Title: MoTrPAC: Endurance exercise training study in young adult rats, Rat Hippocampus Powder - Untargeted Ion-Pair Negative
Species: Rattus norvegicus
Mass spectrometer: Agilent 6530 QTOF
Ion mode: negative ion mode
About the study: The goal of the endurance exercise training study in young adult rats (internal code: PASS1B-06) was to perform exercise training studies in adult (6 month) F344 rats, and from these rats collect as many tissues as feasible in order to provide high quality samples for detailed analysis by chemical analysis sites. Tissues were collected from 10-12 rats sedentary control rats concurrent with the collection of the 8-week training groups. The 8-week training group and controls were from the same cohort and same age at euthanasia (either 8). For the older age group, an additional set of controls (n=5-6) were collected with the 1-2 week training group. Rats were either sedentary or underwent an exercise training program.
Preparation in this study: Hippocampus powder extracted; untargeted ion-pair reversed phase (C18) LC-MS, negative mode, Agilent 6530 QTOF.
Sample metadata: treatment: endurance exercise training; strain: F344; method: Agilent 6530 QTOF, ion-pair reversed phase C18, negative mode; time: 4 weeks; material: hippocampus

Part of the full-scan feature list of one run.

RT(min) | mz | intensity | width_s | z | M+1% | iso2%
15.67 | 707.399 | 1.1e3 | 6 | - | - | -
15.69 | 568.358 | 3.2e3 | 10 | - | - | -
15.69 | 402.298 | 1.4e3 | 16 | - | - | -
15.70 | 567.342 | 4.1e3 | 9 | - | - | -
15.70 | 634.337 | 4.0e3 | 8 | 1 | 36 | -
15.70 | 410.162 | 1.4e3 | 22 | - | - | -
15.70 | 998.168 | 1.3e3 | 6 | - | - | -
15.70 | 656.318 | 1.2e3 | 7 | - | - | -
15.70 | 719.316 | 1.1e3 | 8 | - | - | -
15.72 | 564.365 | 2.2e3 | 10 | 1 | 42 | -
15.72 | 739.416 | 1.2e3 | 6 | - | - | -
15.72 | 966.533 | 1.1e3 | 14 | - | - | -
15.73 | 652.382 | 1.1e3 | 20 | - | - | -
15.73 | 788.617 | 1.1e3 | 27 | - | - | -
15.75 | 480.310 | 4.9e3 | 7 | 1 | 34 | -
15.75 | 805.443 | 2.8e3 | 8 | - | - | -
15.75 | 390.309 | 1.8e3 | 11 | - | - | -
15.75 | 790.582 | 1.5e3 | 11 | - | - | -
15.75 | 963.523 | 1.4e3 | 43 | - | - | -
15.75 | 732.618 | 1.3e3 | 38 | - | - | -
15.77 | 543.341 | 5.0e3 | 8 | 1 | 36 | -
15.77 | 952.400 | 2.7e3 | 8 | 1 | 51 | -
15.77 | 565.289 | 1.8e3 | 6 | - | - | -
15.77 | 798.274 | 1.7e3 | 9 | - | - | -
15.77 | 627.432 | 1.6e3 | 7 | - | - | -
15.77 | 924.527 | 1.5e3 | 15 | - | - | -
15.77 | 904.551 | 1.3e3 | 4 | - | - | -
15.78 | 840.285 | 3.2e3 | 9 | 1 | 36 | -
15.78 | 540.366 | 2.7e3 | 9 | 1 | 38 | -
15.78 | 1010.240 | 2.0e3 | 9 | - | - | -
15.78 | 807.444 | 1.1e3 | 10 | - | - | -
15.78 | 628.319 | 1.1e3 | 13 | - | - | -
15.80 | 464.312 | 3.0e3 | 7 | - | - | -
15.80 | 925.261 | 2.7e3 | 8 | 1 | 37 | -
15.80 | 231.943 | 2.6e3 | 11 | - | - | -
15.80 | 667.357 | 1.6e3 | 8 | - | - | -
15.82 | 755.307 | 3.3e3 | 8 | 1 | 38 | -
15.82 | 415.307 | 2.3e3 | 6 | - | - | -
15.82 | 465.320 | 2.3e3 | 7 | - | - | -
15.82 | 1122.995 | 1.8e3 | 20 | - | - | -
15.82 | 771.446 | 1.5e3 | 8 | - | - | -
15.82 | 896.491 | 1.1e3 | 19 | - | - | -
15.85 | 571.854 | 5.1e3 | 87 | - | - | -
15.85 | 329.249 | 4.1e3 | 5 | 1 | 22 | -
15.85 | 905.514 | 1.5e3 | 34 | - | - | -
15.85 | 824.294 | 1.1e3 | 7 | - | - | -
15.87 | 569.358 | 4.5e3 | 9 | - | - | -
15.87 | 506.325 | 2.1e3 | 9 | - | - | -
15.87 | 414.226 | 1.9e3 | 5 | - | - | -
15.87 | 877.502 | 1.3e3 | 9 | 1 | 75 | -
15.87 | 546.316 | 1.3e3 | 10 | - | - | -
15.87 | 736.055 | 1.1e3 | 14 | - | - | -
15.87 | 1082.720 | 1.1e3 | 15 | - | - | -
15.88 | 596.357 | 3.4e3 | 10 | 1 | 45 | -
15.88 | 701.400 | 2.8e3 | 9 | 1 | 37 | -
15.88 | 611.372 | 2.2e3 | 10 | 1 | 64 | -
15.88 | 566.384 | 2.0e3 | 10 | - | - | -
15.88 | 1032.369 | 1.8e3 | 10 | - | - | -
15.88 | 898.508 | 1.8e3 | 25 | - | - | -
15.88 | 947.524 | 1.4e3 | 26 | - | - | -
15.88 | 786.380 | 1.2e3 | 7 | - | - | -
15.90 | 305.249 | 2.6e3 | 7 | - | - | -
15.90 | 495.300 | 1.7e3 | 37 | - | - | -
15.90 | 800.393 | 1.6e3 | 8 | 1 | 58 | -
15.90 | 929.517 | 1.2e3 | 22 | - | - | -
15.92 | 610.372 | 2.3e3 | 11 | - | - | -
15.92 | 698.425 | 1.4e3 | 7 | 1 | 58 | -
15.92 | 390.226 | 1.4e3 | 5 | - | - | -
15.92 | 546.322 | 1.3e3 | 8 | - | - | -
15.92 | 900.517 | 1.1e3 | 18 | - | - | -
15.93 | 715.416 | 4.3e3 | 8 | 1 | 45 | -
15.95 | 905.197 | 4.9e3 | 6 | 1 | 32 | -
15.95 | 990.177 | 3.9e3 | 7 | 1 | 40 | -
15.95 | 1075.151 | 3.9e3 | 5 | 1 | 23 | -
15.95 | 552.352 | 2.8e3 | 6 | 1 | 30 | -
15.95 | 1160.130 | 2.7e3 | 7 | 1 | 47 | -
15.95 | 949.535 | 1.8e3 | 8 | - | - | -
15.95 | 647.292 | 1.6e3 | 8 | - | - | -
15.95 | 712.439 | 1.6e3 | 9 | 1 | 55 | -
15.95 | 904.555 | 1.5e3 | 10 | - | - | -
15.97 | 644.319 | 1.6e3 | 7 | 1 | 47 | -
15.97 | 543.304 | 1.3e3 | 8 | - | - | -
15.97 | 680.414 | 1.3e3 | 10 | - | - | -
15.98 | 1003.672 | 3.9e3 | 5 | 1 | 68 | 18
15.98 | 562.357 | 2.2e3 | 9 | - | - | -
15.98 | 1088.651 | 2.2e3 | 8 | 1 | 62 | -
15.98 | 1173.627 | 2.1e3 | 6 | 1 | 43 | -
15.98 | 790.582 | 1.2e3 | 10 | - | - | -
16.00 | 749.359 | 2.2e3 | 9 | - | - | -
16.00 | 283.265 | 1.7e3 | 17 | - | - | -
16.00 | 789.443 | 1.2e3 | 5 | 1 | 51 | -
16.02 | 668.358 | 3.0e3 | 11 | 1 | 33 | -
16.02 | 837.309 | 1.7e3 | 10 | 1 | 57 | -
16.02 | 568.362 | 1.6e3 | 10 | - | - | -
16.02 | 746.385 | 1.5e3 | 10 | - | - | -
16.02 | 558.328 | 1.2e3 | 11 | - | - | -
16.02 | 848.543 | 1.1e3 | 9 | - | - | -
16.02 | 834.336 | 1.1e3 | 8 | - | - | -
16.03 | 506.327 | 1.9e3 | 11 | - | - | -
16.03 | 437.144 | 1.8e3 | 9 | - | - | -
16.03 | 589.197 | 1.5e3 | 7 | - | - | -
16.03 | 945.576 | 1.3e3 | 6 | - | - | -
16.03 | 844.501 | 1.2e3 | 9 | - | - | -
16.05 | 615.458 | 4.9e3 | 6 | 1 | 46 | -
16.05 | 860.600 | 3.3e3 | 6 | 1 | 57 | -
16.05 | 501.242 | 3.2e3 | 7 | - | - | -
16.05 | 863.574 | 3.1e3 | 7 | 1 | 57 | -
16.05 | 507.191 | 2.7e3 | 8 | - | - | -
16.05 | 811.677 | 2.1e3 | 6 | 1 | 64 | -
16.05 | 586.222 | 1.8e3 | 7 | - | - | -
16.05 | 757.312 | 1.6e3 | 9 | - | - | -
16.05 | 942.597 | 1.2e3 | 9 | - | - | -
16.07 | 618.432 | 3.2e3 | 8 | 1 | 41 | -
16.07 | 305.248 | 3.1e3 | 6 | 1 | 27 | -
16.07 | 504.217 | 2.8e3 | 9 | 1 | 34 | -
16.07 | 752.332 | 2.1e3 | 10 | - | - | -
16.07 | 586.530 | 1.9e3 | 7 | - | - | -
16.07 | 923.864 | 1.4e3 | 8 | 1 | 80 | -
16.07 | 439.139 | 1.3e3 | 6 | - | - | -
16.08 | 425.189 | 3.3e3 | 10 | - | - | -
16.08 | 508.340 | 2.0e3 | 9 | - | - | -
16.08 | 948.549 | 1.8e3 | 10 | - | - | -
16.08 | 510.167 | 1.2e3 | 8 | - | - | -
16.08 | 507.329 | 1.1e3 | 8 | - | - | -
16.10 | 420.243 | 2.1e3 | 7 | - | - | -
16.10 | 933.536 | 1.5e3 | 19 | - | - | -
16.10 | 583.245 | 1.4e3 | 6 | - | - | -
16.10 | 1036.254 | 1.2e3 | 8 | - | - | -
16.10 | 834.529 | 1.1e3 | 9 | - | - | -
16.12 | 608.393 | 4.2e3 | 9 | 1 | 39 | -
16.12 | 866.300 | 1.8e3 | 7 | 1 | 38 | -
16.12 | 696.347 | 1.6e3 | 7 | 1 | 60 | -
16.12 | 1051.516 | 1.1e3 | 15 | - | - | -
16.13 | 1121.230 | 1.2e3 | 9 | - | - | -
16.13 | 590.349 | 1.2e3 | 10 | - | - | -
16.15 | 644.448 | 1.7e3 | 6 | - | - | -
16.15 | 641.472 | 1.3e3 | 6 | - | - | -
16.15 | 951.279 | 1.2e3 | 12 | - | - | -
16.17 | 804.613 | 4.6e3 | 7 | 1 | 59 | -
16.17 | 537.489 | 4.4e3 | 6 | 1 | 46 | -
16.17 | 824.599 | 1.2e3 | 8 | - | - | -
16.18 | 416.242 | 4.8e3 | 6 | 1 | 28 | -
16.18 | 635.502 | 3.6e3 | 6 | 1 | 40 | -
16.18 | 413.267 | 2.8e3 | 7 | - | - | -
16.18 | 533.207 | 2.4e3 | 9 | - | - | -
16.18 | 527.258 | 2.4e3 | 7 | 1 | 30 | -
16.18 | 669.459 | 1.6e3 | 9 | - | - | -
16.18 | 463.160 | 1.6e3 | 9 | - | - | -
16.18 | 709.405 | 1.4e3 | 14 | - | - | -
16.18 | 889.585 | 1.4e3 | 6 | - | - | -
16.20 | 451.204 | 3.8e3 | 8 | 1 | 24 | -
16.20 | 670.464 | 3.3e3 | 8 | 1 | 41 | -
16.20 | 667.489 | 3.0e3 | 7 | 1 | 43 | -
16.20 | 530.233 | 2.9e3 | 8 | 1 | 26 | -
16.20 | 611.542 | 2.2e3 | 10 | 1 | 63 | -
16.20 | 908.534 | 1.6e3 | 11 | - | - | -
16.20 | 618.183 | 1.1e3 | 4 | - | - | -
16.20 | 905.550 | 1.1e3 | 11 | 1 | 69 | -
16.20 | 498.245 | 1.1e3 | 9 | - | - | -
16.22 | 536.181 | 1.4e3 | 7 | - | - | -
16.22 | 949.880 | 1.3e3 | 10 | 1 | 88 | -
16.22 | 732.452 | 1.2e3 | 13 | - | - | -
16.22 | 761.414 | 1.1e3 | 8 | - | - | -
16.27 | 634.271 | 3.5e3 | 8 | 1 | 31 | -
16.27 | 804.225 | 3.4e3 | 9 | 1 | 39 | -
16.27 | 1144.137 | 1.6e3 | 8 | - | - | -
16.28 | 719.247 | 3.6e3 | 8 | 1 | 30 | -
16.28 | 889.202 | 2.1e3 | 11 | 1 | 42 | -
16.28 | 1122.996 | 1.8e3 | 54 | - | - | -
16.28 | 915.531 | 1.2e3 | 19 | - | - | -
16.30 | 1059.158 | 2.3e3 | 7 | 1 | 30 | -
16.30 | 546.317 | 2.2e3 | 9 | 1 | 25 | -
16.30 | 974.180 | 2.2e3 | 7 | 1 | 35 | -
16.30 | 923.553 | 1.2e3 | 7 | - | - | -
16.32 | 933.542 | 1.8e3 | 19 | - | - | -
16.32 | 484.276 | 1.1e3 | 10 | - | - | -
16.33 | 1039.231 | 1.2e3 | 30 | - | - | -
16.35 | 854.516 | 1.2e3 | 27 | - | - | -
16.37 | 444.316 | 2.6e3 | 4 | - | - | -
16.37 | 629.449 | 1.2e3 | 6 | - | - | -
16.37 | 929.112 | 1.1e3 | 45 | - | - | -
16.38 | 492.320 | 1.9e3 | 11 | - | - | -
16.38 | 569.358 | 1.6e3 | 11 | - | - | -
16.38 | 1077.143 | 1.1e3 | 63 | - | - | -
16.40 | 882.514 | 1.4e3 | 30 | 1 | 48 | -
16.40 | 1049.010 | 1.4e3 | 7 | 2 | 135 | -
16.40 | 1083.723 | 1.3e3 | 49 | - | - | -
16.40 | 490.335 | 1.2e3 | 10 | - | - | -
16.40 | 934.536 | 1.1e3 | 48 | - | - | -
16.42 | 443.247 | 1.3e3 | 7 | - | - | -
16.42 | 566.102 | 1.2e3 | 24 | - | - | -
16.43 | 307.265 | 1.5e3 | 8 | - | - | -
16.43 | 467.288 | 1.1e3 | 10 | - | - | -
16.45 | 889.522 | 2.6e3 | 16 | - | - | -
16.45 | 886.553 | 1.6e3 | 12 | 1 | 87 | -
16.45 | 491.324 | 1.1e3 | 61 | - | - | -
16.47 | 953.041 | 1.7e3 | 72 | - | - | -
16.47 | 269.248 | 1.6e3 | 20 | - | - | -
16.47 | 913.578 | 1.5e3 | 11 | - | - | -
16.47 | 827.493 | 1.1e3 | 13 | - | - | -
16.48 | 931.529 | 2.2e3 | 49 | - | - | -
16.50 | 861.507 | 1.7e3 | 6 | 1 | 70 | -
16.50 | 736.056 | 1.3e3 | 36 | - | - | -
16.50 | 906.010 | 1.1e3 | 48 | - | - | -
16.52 | 1117.006 | 1.7e3 | 11 | - | - | -
16.52 | 890.528 | 1.2e3 | 10 | - | - | -
16.52 | 417.322 | 1.1e3 | 7 | - | - | -
16.52 | 767.569 | 1.1e3 | 8 | - | - | -
16.53 | 1094.016 | 2.1e3 | 9 | 2 | 108 | -
16.53 | 1157.993 | 1.9e3 | 9 | 2 | 107 | -
16.53 | 881.507 | 1.2e3 | 21 | - | - | -
16.53 | 937.570 | 1.2e3 | 16 | - | - | -
16.55 | 1115.500 | 4.0e3 | 9 | 2 | 103 | -
16.55 | 793.571 | 2.0e3 | 6 | - | - | -
16.55 | 748.484 | 1.4e3 | 10 | 1 | 41 | -
16.55 | 880.514 | 1.3e3 | 19 | - | - | -
16.55 | 1104.505 | 1.2e3 | 5 | - | - | -
16.57 | 1083.025 | 4.6e3 | 11 | 2 | 82 | -
16.57 | 1095.014 | 1.2e3 | 15 | 2 | 76 | -
16.58 | 401.899 | 2.9e3 | 65 | - | - | -
16.58 | 825.476 | 1.1e3 | 11 | - | - | -
16.58 | 527.310 | 1.1e3 | 9 | - | - | -
16.62 | 459.330 | 1.2e3 | 10 | - | - | -
16.62 | 892.538 | 1.2e3 | 30 | - | - | -
16.62 | 824.473 | 1.2e3 | 28 | - | - | -
16.62 | 870.557 | 1.1e3 | 29 | - | - | -
16.65 | 572.311 | 1.6e3 | 11 | - | - | -
16.68 | 826.491 | 1.8e3 | 29 | - | - | -
16.68 | 340.207 | 1.4e3 | 10 | - | - | -
16.70 | 544.281 | 2.6e3 | 25 | - | - | -
16.70 | 812.507 | 1.3e3 | 26 | - | - | -
16.72 | 907.533 | 3.4e3 | 10 | 1 | 54 | 20
16.72 | 904.551 | 2.1e3 | 12 | 1 | 53 | -
16.72 | 850.539 | 1.8e3 | 61 | - | - | -
16.72 | 1104.470 | 1.3e3 | 30 | - | - | -
16.72 | 836.513 | 1.3e3 | 16 | - | - | -
16.75 | 417.322 | 3.7e3 | 9 | 1 | 36 | -
16.75 | 791.514 | 1.6e3 | 7 | - | - | -
16.75 | 1124.206 | 1.2e3 | 44 | - | - | -
16.75 | 832.540 | 1.1e3 | 11 | - | - | -
16.77 | 835.512 | 1.9e3 | 15 | - | - | -
16.77 | 879.522 | 1.4e3 | 29 | - | - | -
16.77 | 852.501 | 1.4e3 | 36 | 1 | 56 | -
16.78 | 891.536 | 2.2e3 | 32 | - | - | -
16.78 | 935.547 | 1.5e3 | 31 | - | - | -
16.80 | 458.331 | 1.8e3 | 6 | - | - | -
16.82 | 1040.035 | 4.4e3 | 6 | - | - | -
16.82 | 793.579 | 3.8e3 | 12 | - | - | -
16.83 | 963.494 | 1.2e3 | 28 | - | - | -
16.85 | 851.542 | 1.6e3 | 45 | - | - | -
16.87 | 1083.025 | 2.6e3 | 8 | - | - | -
16.87 | 1094.013 | 1.4e3 | 12 | 2 | 93 | -
16.88 | 492.323 | 1.3e3 | 5 | - | - | -
16.88 | 915.532 | 1.2e3 | 34 | 1 | 72 | -
16.88 | 1074.494 | 1.1e3 | 19 | - | - | -
16.90 | 873.574 | 1.6e3 | 12 | - | - | -
16.90 | 805.562 | 1.3e3 | 12 | - | - | -
16.90 | 887.581 | 1.2e3 | 12 | - | - | -
16.90 | 734.619 | 1.2e3 | 9 | - | - | -
16.90 | 595.994 | 1.2e3 | 38 | - | - | -
16.92 | 484.277 | 1.8e3 | 10 | - | - | -
16.92 | 833.500 | 1.3e3 | 8 | 1 | 76 | -
16.92 | 1073.012 | 1.3e3 | 10 | - | - | -
16.92 | 743.646 | 1.2e3 | 19 | - | - | -
16.92 | 962.539 | 1.2e3 | 28 | - | - | -
16.93 | 819.557 | 5.0e3 | 48 | 1 | 50 | -
16.93 | 1018.012 | 4.4e3 | 9 | 2 | 126 | -
16.93 | 1019.497 | 2.0e3 | 34 | 1 | 41 | 30
16.93 | 917.547 | 1.4e3 | 32 | - | - | -
16.93 | 1060.505 | 1.3e3 | 9 | 2 | 122 | -
16.93 | 669.448 | 1.3e3 | 33 | - | - | -
16.93 | 1039.016 | 1.2e3 | 14 | - | - | -
16.93 | 803.624 | 1.2e3 | 15 | - | - | -
16.95 | 903.465 | 1.5e3 | 7 | 2 | 92 | -
16.95 | 915.582 | 1.2e3 | 8 | - | - | -
16.95 | 613.384 | 1.2e3 | 16 | - | - | -
16.95 | 905.528 | 1.1e3 | 9 | - | - | -
16.97 | 817.575 | 3.1e3 | 44 | - | - | -
16.97 | 639.398 | 1.3e3 | 5 | - | - | -
16.97 | 935.533 | 1.2e3 | 4 | - | - | -
16.97 | 859.520 | 1.2e3 | 11 | - | - | -
16.98 | 359.296 | 2.1e3 | 8 | - | - | -
16.98 | 830.520 | 1.8e3 | 13 | - | - | -
17.00 | 529.274 | 4.7e3 | 11 | 1 | 38 | -
17.00 | 454.222 | 2.2e3 | 8 | - | - | -
17.00 | 731.535 | 1.4e3 | 8 | - | - | -
17.02 | 1011.857 | 3.8e3 | 13 | 1 | 71 | 47
17.02 | 756.500 | 2.7e3 | 7 | 1 | 52 | -
17.02 | 652.503 | 2.5e3 | 9 | 1 | 58 | 39
17.02 | 465.176 | 2.5e3 | 11 | - | - | -
17.02 | 429.254 | 1.9e3 | 8 | - | - | -
17.02 | 985.831 | 1.8e3 | 11 | 1 | 49 | -
17.02 | 776.594 | 1.5e3 | 46 | - | - | -
17.02 | 788.545 | 1.3e3 | 9 | - | - | -
17.02 | 430.251 | 1.1e3 | 6 | - | - | -
17.03 | 649.526 | 4.1e3 | 8 | 1 | 56 | 38
17.03 | 425.276 | 3.9e3 | 12 | - | - | -
17.03 | 895.772 | 3.7e3 | 6 | 1 | 64 | 31
17.03 | 535.223 | 3.6e3 | 12 | 1 | 28 | -
17.03 | 613.559 | 3.4e3 | 12 | 1 | 53 | -
17.03 | 614.252 | 2.6e3 | 11 | - | - | -
17.03 | 617.225 | 2.6e3 | 11 | - | - | -
17.03 | 426.279 | 2.1e3 | 9 | - | - | -
17.03 | 538.197 | 1.9e3 | 11 | - | - | -
17.03 | 753.524 | 1.9e3 | 10 | 1 | 71 | -
17.03 | 507.279 | 1.9e3 | 10 | - | - | -
17.03 | 734.511 | 1.9e3 | 13 | - | - | -
17.03 | 620.201 | 1.7e3 | 9 | - | - | -
17.03 | 873.776 | 1.5e3 | 7 | 1 | 73 | -
17.03 | 467.170 | 1.3e3 | 10 | - | - | -
17.03 | 977.774 | 1.2e3 | 7 | 1 | 67 | -
17.03 | 427.275 | 1.2e3 | 10 | - | - | -
17.03 | 539.505 | 1.1e3 | 9 | - | - | -
17.03 | 623.573 | 1.1e3 | 13 | - | - | -
17.05 | 1029.875 | 4.1e3 | 12 | 1 | 63 | 41
17.05 | 510.255 | 2.8e3 | 13 | - | - | -
17.05 | 774.587 | 2.2e3 | 38 | - | - | -
17.05 | 431.226 | 2.1e3 | 10 | - | - | -
17.05 | 889.523 | 2.0e3 | 18 | 1 | 59 | -
17.05 | 886.571 | 1.8e3 | 23 | - | - | -
17.05 | 759.475 | 1.5e3 | 6 | - | - | -
17.05 | 841.480 | 1.2e3 | 7 | - | - | -
17.05 | 838.510 | 1.1e3 | 6 | - | - | -
17.05 | 838.605 | 1.1e3 | 14 | - | - | -
17.05 | 1025.919 | 1.1e3 | 5 | - | - | -
17.07 | 428.252 | 3.5e3 | 13 | - | - | -
17.07 | 832.544 | 1.8e3 | 9 | - | - | -
17.07 | 63.993 | 1.6e3 | 10 | - | - | -
17.07 | 513.229 | 1.3e3 | 15 | - | - | -
17.08 | 947.971 | 3.1e3 | 10 | 2 | 84 | -
17.08 | 954.654 | 1.4e3 | 18 | - | - | -
17.10 | 959.465 | 2.2e3 | 10 | - | - | -
17.10 | 937.480 | 2.1e3 | 10 | 2 | 93 | -
17.10 | 796.551 | 1.7e3 | 36 | - | - | -
17.10 | 1069.598 | 1.7e3 | 9 | 2 | 104 | -
17.10 | 759.570 | 1.5e3 | 14 | 1 | 52 | -
17.10 | 432.228 | 1.1e3 | 11 | - | - | -
17.10 | 927.465 | 1.1e3 | 10 | - | - | -
17.12 | 729.596 | 4.7e3 | 17 | - | - | -
17.12 | 572.313 | 1.7e3 | 11 | 1 | 57 | -
17.12 | 958.629 | 1.3e3 | 21 | 3 | 220 | -
17.12 | 959.965 | 1.2e3 | 13 | - | - | -
17.13 | 957.474 | 2.0e3 | 8 | 2 | 103 | -
17.13 | 615.536 | 1.7e3 | 6 | - | - | -
17.15 | 564.345 | 2.6e3 | 8 | - | - | -
17.15 | 394.257 | 2.0e3 | 7 | - | - | -
17.15 | 391.284 | 1.7e3 | 9 | - | - | -
17.15 | 767.568 | 1.7e3 | 7 | - | - | -
17.15 | 402.297 | 1.3e3 | 42 | - | - | -
17.15 | 399.323 | 1.1e3 | 72 | - | - | -
17.17 | 1105.038 | 3.1e3 | 10 | 2 | 110 | -
17.18 | 1137.513 | 3.1e3 | 10 | 2 | 117 | -
17.18 | 1180.003 | 1.8e3 | 9 | 2 | 98 | -
17.18 | 1076.523 | 1.2e3 | 4 | - | - | -
17.18 | 836.628 | 1.1e3 | 32 | - | - | -
17.20 | 810.494 | 1.3e3 | 65 | - | - | -
17.20 | 977.909 | 1.2e3 | 10 | 1 | 79 | -
17.22 | 793.578 | 4.1e3 | 16 | - | - | -
17.22 | 446.332 | 3.8e3 | 8 | 1 | 34 | -
17.22 | 957.618 | 1.8e3 | 11 | - | - | -
17.22 | 861.566 | 1.7e3 | 17 | - | - | -
17.22 | 1115.019 | 1.3e3 | 9 | 2 | 149 | -
17.23 | 725.626 | 1.5e3 | 23 | - | - | -
17.23 | 1181.003 | 1.3e3 | 10 | - | - | -
17.23 | 854.578 | 1.1e3 | 7 | - | - | -
17.25 | 409.312 | 3.9e3 | 9 | 1 | 22 | -
17.25 | 474.978 | 1.9e3 | 13 | - | - | -
17.25 | 835.541 | 1.8e3 | 10 | - | - | -
17.25 | 491.323 | 1.2e3 | 42 | - | - | -
17.27 | 913.519 | 1.4e3 | 15 | - | - | -
17.27 | 557.324 | 1.1e3 | 9 | - | - | -
17.27 | 671.628 | 1.1e3 | 30 | - | - | -
17.28 | 472.347 | 3.1e3 | 10 | 1 | 38 | -
17.28 | 897.623 | 1.4e3 | 14 | - | - | -
17.28 | 779.581 | 1.4e3 | 13 | - | - | -
17.28 | 878.657 | 1.3e3 | 39 | - | - | -
17.30 | 1076.534 | 2.3e3 | 16 | - | - | -
17.30 | 901.584 | 1.3e3 | 30 | - | - | -
17.33 | 794.545 | 3.7e3 | 46 | - | - | -
17.33 | 762.531 | 2.7e3 | 13 | - | - | -
17.33 | 847.571 | 2.3e3 | 16 | 1 | 43 | -
17.33 | 912.563 | 1.3e3 | 21 | - | - | -
17.35 | 863.485 | 2.2e3 | 15 | 1 | 87 | -
17.35 | 494.330 | 1.7e3 | 33 | - | - | -
17.36 | 778.573 | 2.1e3 | 57 | - | - | -
17.36 | 878.556 | 1.6e3 | 5 | - | - | -
17.36 | 759.574 | 1.4e3 | 16 | - | - | -
17.36 | 838.602 | 1.1e3 | 7 | - | - | -
17.36 | 754.504 | 1.1e3 | 13 | - | - | -
17.38 | 887.579 | 2.7e3 | 17 | - | - | -
17.38 | 745.608 | 2.3e3 | 16 | - | - | -
17.38 | 743.639 | 1.5e3 | 21 | - | - | -
17.38 | 641.958 | 1.3e3 | 17 | - | - | -
17.40 | 840.575 | 4.6e3 | 42 | - | - | -
17.40 | 839.490 | 3.6e3 | 9 | - | - | -
17.40 | 801.613 | 2.7e3 | 31 | - | - | -
17.40 | 820.568 | 2.6e3 | 12 | - | - | -
17.40 | 742.649 | 2.4e3 | 30 | - | - | -
17.40 | 780.517 | 1.8e3 | 7 | - | - | -
17.40 | 812.510 | 1.4e3 | 14 | - | - | -
17.40 | 112.986 | 1.4e3 | 23 | - | - | -
17.40 | 929.543 | 1.3e3 | 7 | - | - | -
17.41 | 841.493 | 1.4e3 | 7 | - | - | -
17.41 | 428.324 | 1.3e3 | 7 | - | - | -
17.41 | 559.956 | 1.2e3 | 17 | - | - | -
17.41 | 813.595 | 1.2e3 | 18 | - | - | -
17.43 | 885.610 | 2.8e3 | 34 | - | - | -
17.43 | 551.032 | 1.4e3 | 28 | - | - | -
17.43 | 850.643 | 1.2e3 | 29 | - | - | -
17.45 | 747.615 | 2.4e3 | 19 | - | - | -
17.45 | 340.209 | 1.4e3 | 18 | - | - | -
17.46 | 877.555 | 2.0e3 | 58 | - | - | -
17.46 | 852.501 | 1.2e3 | 20 | - | - | -
17.46 | 63.993 | 1.1e3 | 13 | - | - | -
